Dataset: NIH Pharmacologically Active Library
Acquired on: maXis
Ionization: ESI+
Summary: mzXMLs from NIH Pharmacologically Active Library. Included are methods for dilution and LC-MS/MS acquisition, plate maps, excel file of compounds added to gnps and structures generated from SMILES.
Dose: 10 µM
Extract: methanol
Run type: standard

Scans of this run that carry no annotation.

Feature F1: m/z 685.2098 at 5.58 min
strong (>30%): 354.0940 358.9554
medium (5-30%): 170.0806 186.9251 226.1046 232.0452 232.7306 251.0475 285.9192 286.8792 292.8943 301.2062 323.1580 326.1633 329.9703 339.0780 353.1407 353.7964 353.8264 355.0955 356.0945 357.1007 357.1476 357.8927 360.9405 361.1346 371.1471 372.1181 384.1508 394.9814 426.3731 445.9632 502.9446 550.7238 627.7255 657.0588

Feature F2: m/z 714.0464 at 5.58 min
strong (>30%): 354.0963 355.0972 356.0948 358.9549 359.9554
medium (5-30%): 127.0383 155.0607 164.9236 176.0063 197.9968 250.1810 265.1123 270.0612 274.9998 298.0322 300.0121 316.0945 336.0323 345.9320 348.2141 355.1567 356.0050 360.9552 365.0486 372.0944 374.0960 384.2015 386.1390 389.1172 437.2049 453.2179 512.8173 513.8049 557.9453 587.6537 654.3983

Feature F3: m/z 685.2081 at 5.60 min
strong (>30%): 170.0133 298.0265 300.0365 352.8801 354.0931 355.1040 437.2011 507.7954 683.4778
medium (5-30%): 126.9936 198.0025 220.9330 226.9496 308.2177 332.6733 339.1154 345.9487 352.7679 354.2798 356.0954 357.1291 358.9708 359.9670 368.8617 398.9196 404.4966 432.8339 484.7882 496.7374 530.7030 538.9100 541.7878 542.7566 561.0766 577.0058 682.4791

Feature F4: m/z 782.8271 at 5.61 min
strong (>30%): 255.0312 288.0104 290.0041 307.9474 322.9804 324.9732 384.9004 387.8883 389.8835 438.8896 440.8876 442.8858
medium (5-30%): 140.8555 162.0201 183.8197 243.9772 244.1389 256.0318 257.0223 289.0152 291.0330 301.0821 340.8366 373.8689 391.8787 397.8889 404.9040 414.9113 435.8537 439.8993 441.8371 450.9022 526.4564 545.7469 780.8246 782.8181

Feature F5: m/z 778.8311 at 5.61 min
strong (>30%): 255.0303 256.0266 276.0043 288.0091 290.0049 308.1828 309.9574 322.9799 324.9802 361.9448 369.8766 389.8903 438.8889 440.8878
medium (5-30%): 110.0671 192.9407 210.9713 257.0309 277.2822 303.2757 371.8648 385.9009 388.9095 402.9209 414.9068 416.9039 420.8716 448.8601 448.9698 450.8688 453.0064 461.9379 574.7418 613.7271 626.7440 758.7352

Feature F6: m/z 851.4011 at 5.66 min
strong (>30%): 437.1947 439.2039 808.0086
medium (5-30%): 115.0653 158.9513 177.2304 180.9622 224.9688 237.9646 285.9832 287.1254 295.0786 312.1261 360.8662 406.3078 414.8498 416.9118 424.8744 437.1260 438.1902 470.1835 472.9887 524.4486 559.0933 569.1437 572.0534 619.8019 637.9351 656.1614 675.9630 683.0509 688.3829 719.1704 745.2751 746.9442 807.9716

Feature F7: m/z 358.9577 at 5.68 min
strong (>30%): 163.0277 170.9847 198.0007 214.9885 273.9978 308.9673 328.9626 343.9329 345.9259 358.9626
medium (5-30%): 122.9728 123.1185 127.0070 150.0849 168.0079 169.8395 170.9890 186.9226 192.9711 193.8763 194.8531 208.8287 229.9822 250.9879 274.9982 275.9918 276.9973 277.9986 282.9681 284.9543 301.2099 340.3188 341.3035 344.0706 346.9306 357.1554

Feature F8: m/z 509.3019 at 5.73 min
strong (>30%): 169.0984 222.0141 233.1624 236.9157 243.1354 255.2215 261.1508 265.3069 284.1618 289.1592 291.2345 312.2815 328.0967 334.0578 342.4037 384.8066 393.1128 402.3137 408.9079 411.2779 423.3292 434.1682 441.0633 471.9591 478.2628 507.3155
medium (5-30%): 76.0004 159.1120 183.1914 272.8061 273.8690 287.2064 321.1861 377.8068 414.8174 473.3221

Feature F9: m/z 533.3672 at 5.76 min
strong (>30%): 153.0030 177.0212 191.1863 202.9937 208.1590 233.0621 259.0995 263.8597 283.7929 288.0976 344.8721 358.1189 367.8226 371.2317 377.1687 408.2762 435.2222 445.2449 494.1898 519.8596 533.3648
medium (5-30%): 251.1896 267.8547 332.3357 354.9731 397.8469 494.9423 498.5622 518.7800

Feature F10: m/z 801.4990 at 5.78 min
strong (>30%): 141.0493 221.8301 372.2449 463.9036 482.2804 525.7305 578.9486 600.8224 658.2692 674.4174 775.8043 801.4872
medium (5-30%): 265.1222 282.9453 285.0719 289.0918 294.9352 375.1962 422.1916 447.8276 479.7180 508.9174 537.3771 551.3036 593.3325 632.3474 648.7694 672.5527 680.8007 698.0414 706.9041 710.0934 729.3912 776.4143 795.6830 795.7289

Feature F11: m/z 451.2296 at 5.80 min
strong (>30%): 451.2283
medium (5-30%): 101.9330 113.0185 123.1140 160.9248 161.1269 209.8077 210.1250 210.1532 224.9629 227.8650 239.0959 254.9067 261.1058 265.2031 271.0992 294.8496 302.9117 323.0973 327.8948 346.8451 358.8349 372.0259 375.7977 388.2816 398.7287 402.1660 422.1546 446.1147 448.3878 449.2686

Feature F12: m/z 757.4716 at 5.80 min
strong (>30%): 757.4724
medium (5-30%): 185.0739 200.0945 236.9402 268.9438 271.1516 327.9344 331.1647 335.0481 343.1481 350.8936 360.9078 379.1039 418.0017 418.7916 430.7657 479.8311 491.1987 502.6994 508.9082 512.1913 525.8170 547.3521 549.1884 550.0096 562.7986 579.7628 622.3019 631.7666 662.2786 672.1447 673.0274 684.6697 739.8459 753.1640 755.1536

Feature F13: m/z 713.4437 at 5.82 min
strong (>30%): 713.4384
medium (5-30%): 134.0628 183.2264 189.0730 222.1446 244.1232 254.1572 259.1090 275.1616 284.8768 287.1456 328.0677 328.1362 375.1959 375.7667 390.6579 401.1288 407.1346 407.1731 408.1713 431.8569 436.9595 444.7703 447.3767 471.8378 473.8547 479.2469 497.7490 514.2382 517.9732 560.2986 571.2823 609.3558 639.4037 708.7040 710.4749

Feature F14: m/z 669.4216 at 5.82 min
strong (>30%): 142.0595 155.0731 171.0685 200.1025 225.0434 227.1234 262.9809 271.1384 319.1737 331.1718 348.1510 381.1878 407.1664 423.4442 435.2096 465.0872 524.9044 547.6314 551.3687 561.3969 653.8995 656.7222
medium (5-30%): 127.0339 189.0155 209.9403 229.1346 243.1165 285.1994 376.8053 408.2036 419.2233 557.2827 609.7342 632.7474 667.0404 667.4723

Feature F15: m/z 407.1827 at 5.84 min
strong (>30%): 126.9779 133.0600 148.0775 151.0985 161.0966 173.1288 185.0794 188.9609 199.1469 207.1065 212.9185 214.8747 221.0425 229.9731 241.1347 252.1433 264.0506 265.1125 283.8466 291.0118 295.0753 304.1637 314.0386 353.2429 359.2386 359.2725 407.1812
medium (5-30%): 121.0994 129.0656 141.9039 197.9157 203.0363 250.1781 273.0988 321.1826 340.2123

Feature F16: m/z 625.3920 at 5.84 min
strong (>30%): 625.3898
medium (5-30%): 133.0691 142.0083 171.0511 172.0645 185.0767 199.0964 200.1003 243.9213 246.8584 249.9295 258.1361 274.1359 287.1317 289.9419 295.1129 323.1046 345.8451 346.7822 350.7782 355.0745 367.1397 374.3793 401.0732 407.1776 434.2098 438.2339 441.2976 553.2882 554.3013 567.7440 580.3383 587.3842 606.0057 612.1847 622.2476

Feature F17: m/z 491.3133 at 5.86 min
strong (>30%): 257.1491
medium (5-30%): 133.9823 134.9494 157.0750 159.1297 166.1556 169.0907 177.1326 217.0833 235.1637 236.8914 239.0930 239.9987 250.1751 257.0565 258.1553 259.1542 272.1524 273.1022 275.1621 276.1543 281.1546 311.1250 322.8865 324.2076 331.2121 350.3721 355.1234 357.1217 380.2134 382.2032 389.2316 419.1871 467.2021 468.2998 489.3167

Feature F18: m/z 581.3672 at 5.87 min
strong (>30%): 581.3626
medium (5-30%): 112.0473 127.0328 128.0478 155.0685 177.1564 199.0966 202.0818 215.0820 216.0961 217.0540 220.9272 220.9775 232.0922 235.1759 243.1200 244.7303 260.1131 273.9186 290.1725 301.1410 315.1438 323.9855 329.1686 331.1653 345.1053 347.1828 353.1906 371.2358 446.8511 463.9595 473.8813 523.2601 540.8805 552.7443 556.0436

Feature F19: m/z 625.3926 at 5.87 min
strong (>30%): 107.9620 121.0316 199.0880 288.1384 297.1510 307.1321 324.0500 326.6636 331.8717 338.1377 339.0826 341.2118 351.8192 362.7027 367.1666 370.0173 371.1553 372.1280 387.2041 407.0629 407.1829 408.2001 410.1730 417.1358 426.5052 451.9948 471.9940 486.4465 575.0667 625.3889
medium (5-30%): 307.8930 375.1886 392.1820 512.7324 593.0032 623.5096

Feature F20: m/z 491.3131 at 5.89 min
strong (>30%): 119.8521 133.0601 134.0953 145.0463 150.0533 155.0734 191.0183 198.9140 211.1248 235.1638 239.0346 257.1520 261.0933 267.0413 269.2282 277.1466 280.1102 301.1342 304.0009 308.2495 339.0095 358.1344 378.0279 381.1806 383.1807 387.0750 387.1534 419.7988 421.2192 426.8589 447.1543 447.2427 449.2908 459.7037 472.2797 480.8438

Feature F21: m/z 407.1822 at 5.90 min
strong (>30%): 101.0849 105.0779 112.0347 133.0663 133.0830 138.9933 142.0796 156.0922 173.0321 186.0041 196.9594 207.0466 219.1146 229.1380 232.9925 242.9247 244.8238 248.1362 259.9239 278.1781 288.2129 292.9634 301.1238 307.0102 307.1357 308.2984 369.1029 389.1297
medium (5-30%): 170.0965 191.0655 235.1607 247.0838 273.0070 296.1399 325.1546 387.1254

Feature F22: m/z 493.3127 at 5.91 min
strong (>30%): 493.3120
medium (5-30%): 58.9015 111.0404 126.0936 158.0970 164.9621 166.0735 185.9904 207.0843 242.8377 243.1293 257.0884 259.1108 273.0101 287.1452 302.1919 306.2502 316.1445 366.7701 372.0992 381.1921 382.1837 402.2542 405.1416 410.3826 414.2059 421.2272 424.4073 488.1996 491.2091 491.2918
weak (<5%): 340.0620

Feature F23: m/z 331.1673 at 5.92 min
strong (>30%): 121.0640 127.0165 187.0173 219.0410
medium (5-30%): 71.0096 91.0509 91.0908 111.0760 116.0626 119.0819 121.1045 124.8584 143.0753 145.1110 149.0921 154.0152 157.0526 159.0745 161.1245 166.0556 169.0002 171.1026 171.9706 171.9905 172.1273 206.0338 212.8867 220.0450 230.1332 240.2667 243.0766 269.2118 278.2908 291.1532 321.1471 323.1083

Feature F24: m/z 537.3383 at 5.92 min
strong (>30%): 95.0112 102.0859 109.0983 164.9621 165.9812 184.1087 185.9877 188.8871 201.0757 209.1166 217.1596 247.9417 263.8535 289.0818 334.9500 337.3658 345.0980 352.9513 386.9809 392.0838 393.3105 400.8144 445.2747 451.1953 471.0043 471.2117 482.8141 493.3189 517.3172 519.3881 531.7171
medium (5-30%): 188.9473 335.3800 400.8980 534.4607

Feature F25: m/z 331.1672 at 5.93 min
strong (>30%): 71.0112 127.0136 219.0395 220.0491 240.2624
medium (5-30%): 74.9783 89.8978 91.0480 93.0310 109.0629 121.1040 126.9756 130.0329 133.0966 139.0706 146.1148 147.8764 149.0955 171.0139 174.0991 187.0128 202.0985 212.1524 220.0286 241.2830 243.0764 258.1616 275.1121 276.1034 283.8800 313.1538

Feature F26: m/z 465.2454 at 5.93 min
strong (>30%): 228.0243 332.8838 353.1463 379.1970 420.1939 456.8908 465.2391
medium (5-30%): 103.0898 157.9417 160.0776 192.9766 206.9002 223.1098 244.8515 322.2535 326.8972 337.2376 339.1776 340.3076 349.0356 350.0031 353.1080 354.1486 376.0254 383.1607 389.2234 404.0082 417.2004 419.1704 423.2227 423.4070 430.2536 463.2648 463.3248

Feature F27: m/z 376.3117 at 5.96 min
strong (>30%): 102.0903 140.1407 145.0486 155.0980 202.1048 228.1265 311.2945
medium (5-30%): 120.0961 123.1150 128.1040 150.0897 155.9196 158.9313 171.1155 175.1381 184.1302 197.1017 203.1044 208.9380 212.1032 249.1151 255.2310 258.9522 300.1331 302.1926 303.1855 311.1880 312.3056 313.2067 313.7635 321.1041 324.2325 331.2010 344.1703 368.3572 369.3589

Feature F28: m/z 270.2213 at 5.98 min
strong (>30%): 170.0920 171.1051 184.1104 185.1318
medium (5-30%): 82.8659 93.0734 111.0131 117.0594 118.0632 155.0759 156.0790 159.0620 165.8121 166.9057 170.0706 172.0986 174.9855 184.1547 185.1156 185.1581 194.9589 199.1274 203.1925 226.1170 226.1470 241.0391 246.9712 256.2977 258.1204

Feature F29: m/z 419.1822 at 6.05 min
strong (>30%): 419.1780
medium (5-30%): 75.8807 102.0899 107.0827 119.0905 126.0599 127.0384 140.0605 145.0558 149.0916 186.0908 187.1022 193.1564 202.1071 203.0930 216.1165 227.0275 227.1265 269.1822 275.0528 278.0915 285.1070 289.1696 296.1601 309.8938 313.8587 316.7746 324.2217 325.1722 348.2218 349.8430 352.8763 365.1249 367.2693 385.2871 393.8630

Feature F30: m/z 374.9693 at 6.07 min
strong (>30%): 212.9865 288.0100 290.0082 357.9488 359.9444 372.9723 374.9666
medium (5-30%): 77.0102 102.0875 166.0281 177.0532 179.0358 184.9931 212.0162 212.9303 213.9825 245.9993 255.0284 256.0398 257.0357 267.0000 287.0030 289.0085 291.0107 292.0085 297.9752 311.2990 321.9670 324.9691 325.9671 326.9722 327.9674 358.9456 360.9429 361.9384 368.3484

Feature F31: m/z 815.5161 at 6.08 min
strong (>30%): 815.5091
medium (5-30%): 62.9497 77.9370 170.0991 172.0281 226.8689 244.2200 277.1366 302.0259 305.0228 306.0379 319.9392 323.9739 338.9943 341.0038 363.1730 402.8054 403.8961 405.9231 428.8928 433.9779 439.8691 458.9017 500.7829 508.4150 555.7387 634.5621 652.3389 689.3659 690.1553 729.4202 734.3511 802.4016 812.7980 812.8549 813.4961

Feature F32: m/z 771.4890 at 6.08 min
strong (>30%): 771.4825
medium (5-30%): 201.1210 219.1676 243.1232 244.1205 247.1996 258.9140 274.1328 292.2343 304.8517 315.1651 327.9385 358.9485 369.4165 370.9752 372.1684 376.0606 399.2381 402.2663 435.2227 522.9826 572.0923 645.6558 673.3329 682.0794 685.3630 686.3486 686.4321 692.3427 721.3508
weak (<5%): 178.9945 279.2281 375.1811 523.2740 611.9981 645.0289

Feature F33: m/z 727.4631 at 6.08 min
strong (>30%): 127.0341 129.9854 145.0487 199.0909 200.1089 220.9184 232.0729 238.0724 276.1137 281.1738 288.8924 303.1304 314.7871 372.9944 374.8265 374.9556 375.2042 376.8677 377.6873 391.1701 394.3297 412.8461 419.2199 431.6756 435.8126 437.1432 495.6693 495.9707 511.3094 515.6708 544.8597 554.7069 606.5005 624.6982 655.3723 681.2843

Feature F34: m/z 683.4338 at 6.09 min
strong (>30%): 548.7554 683.4288
medium (5-30%): 158.9616 185.0714 217.1391 226.9528 227.1658 243.1108 271.0963 287.1494 295.0892 309.2112 324.8137 333.2766 337.1101 351.1439 371.9265 391.9775 393.2475 394.3125 407.1747 408.0676 417.8476 419.2077 420.2189 437.9676 447.1964 513.1924 516.8422 571.2309 597.3348 601.0669 612.2640 651.8713 674.7850 681.4574

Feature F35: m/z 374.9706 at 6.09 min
strong (>30%): 288.0103 290.0080 357.9486 359.9445 372.9716 374.9688
medium (5-30%): 166.0300 177.0483 179.0343 184.9907 212.0161 212.9880 214.9838 244.0062 255.0313 256.0376 289.0128 291.0095 293.0047 294.9885 322.9785 324.9710 325.9736 326.9658 327.9708 358.9493 360.9474 361.9413 362.9442
weak (<5%): 186.9908 196.9931 242.0243 286.9995 305.0224 321.9733 328.9638

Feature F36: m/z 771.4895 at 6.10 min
strong (>30%): 771.4841
medium (5-30%): 200.1099 320.3988
weak (<5%): 171.0651 191.1179 200.1018 202.0763 248.9396 252.0615 258.1493 275.1985 287.1462 299.0586 348.9135 354.7301 419.2324 437.2226 438.8431 449.2826 463.2271 479.2218 506.7965 507.2684 523.4018 542.8038 551.2811 659.4299 664.2227 673.8396 685.3760 686.3751 699.1051 724.3373 735.3660 757.3828 759.0325

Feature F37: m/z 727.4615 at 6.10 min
strong (>30%): 727.4560
medium (5-30%): 243.1265 287.1497 520.2872
weak (<5%): 112.9615 156.0764 167.1627 183.0948 214.1142 232.0882 240.0483 248.9710 259.1096 276.1139 277.1269 315.1759 332.1839 343.6688 345.2240 357.1362 359.2014 359.2542 359.9336 366.8962 375.2018 375.9682 390.8909 391.2097 423.8051 435.2272 549.4180 581.8842 607.5798 627.9065 642.9078 687.4289

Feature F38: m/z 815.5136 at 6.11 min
strong (>30%): 293.0074 340.9695 368.8393 572.2878 654.4151 812.8251 815.5094
medium (5-30%): 110.0360 250.1753 261.0805 269.0488 271.0436 273.1420 275.9089 304.0222 306.9057 325.9521 341.9920 369.8377 381.1614 386.8912 402.1787 403.8970 405.8875 407.9030 416.9573 418.9227 420.9213 455.1278 456.8950 458.9063 469.1707 618.3026 684.0983 705.2972 723.5929

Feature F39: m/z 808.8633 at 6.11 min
strong (>30%): 112.0516 123.0988 169.2048 174.0784 254.1800 269.0431 271.0538 271.0932 283.0528 290.0135 290.8140 302.0254 304.0228 321.9563 321.9802 322.9691 337.0027 337.9854 338.9858 371.2630 385.9014 401.8947 403.8833 404.9033 418.9280 420.9085 428.9078 439.8611 442.8760 454.9036 456.9044 464.9027 526.6901 660.0076 689.9727 808.8676

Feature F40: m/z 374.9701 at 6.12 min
strong (>30%): 212.9869 288.0118 290.0065 357.9475 359.9444 361.9415 372.9731 374.9669
medium (5-30%): 102.0897 123.1147 177.0481 179.0343 181.0312 184.9911 196.0033 212.0138 213.9898 214.0123 214.9871 244.0151 255.0309 256.0372 287.0057 289.0110 291.0101 293.0032 296.9787 311.2913 322.9804 324.9708 325.9732 326.9640 327.9678 328.9630 358.9484 360.9505
